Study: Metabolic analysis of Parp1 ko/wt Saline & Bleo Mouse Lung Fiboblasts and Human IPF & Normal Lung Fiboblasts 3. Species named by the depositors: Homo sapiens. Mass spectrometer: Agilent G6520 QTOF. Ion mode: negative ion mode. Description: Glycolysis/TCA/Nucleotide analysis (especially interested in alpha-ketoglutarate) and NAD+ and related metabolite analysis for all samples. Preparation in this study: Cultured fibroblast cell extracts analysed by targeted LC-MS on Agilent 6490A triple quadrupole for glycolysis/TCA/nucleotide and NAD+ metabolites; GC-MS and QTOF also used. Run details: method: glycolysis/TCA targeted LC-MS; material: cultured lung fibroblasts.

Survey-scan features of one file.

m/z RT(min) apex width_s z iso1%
983.241 6.60 4.6e2 7 - -
429.013 6.60 4.6e2 6 - -
1010.009 6.60 4.5e2 9 - -
316.061 6.61 5.4e2 11 - -
299.000 6.63 8.7e2 33 - -
345.001 6.63 5.1e2 8 - -
276.048 6.63 4.9e2 48 - -
707.987 6.63 4.6e2 14 - -
121.032 6.65 1.0e3 21 - -
152.932 6.65 6.8e2 42 - -
311.169 6.65 5.0e2 20 - -
211.063 6.66 5.0e2 11 - -
151.049 6.68 6.0e2 15 - -
225.078 6.68 5.9e2 34 - -
347.006 6.69 8.5e2 22 - -
332.918 6.69 7.4e2 16 - -
129.092 6.69 7.2e2 46 - -
303.231 6.69 5.5e2 44 - -
1005.009 6.69 5.4e2 90 - -
423.091 6.71 5.7e2 39 - -
142.020 6.73 7.3e2 8 - -
969.010 6.73 6.8e2 22 - -
249.977 6.73 5.1e2 12 - -
1006.983 6.73 5.1e2 18 - -
994.026 6.74 6.5e2 79 - -
757.980 6.74 5.6e2 34 - -
223.023 6.76 7.5e2 13 - -
279.227 6.76 6.9e2 9 - -
177.037 6.76 6.3e2 8 - -
984.999 6.76 5.7e2 12 - -
329.923 6.76 5.7e2 10 - -
211.062 6.78 6.5e2 18 - -
325.018 6.78 4.9e2 19 - -
136.889 6.79 8.1e2 21 - -
365.033 6.79 5.6e2 24 - -
882.995 6.83 5.2e2 16 - -
305.248 6.83 5.2e2 15 - -
316.064 6.83 4.7e2 24 - -
215.031 6.83 4.4e2 6 - -
999.018 6.84 8.6e2 53 - -
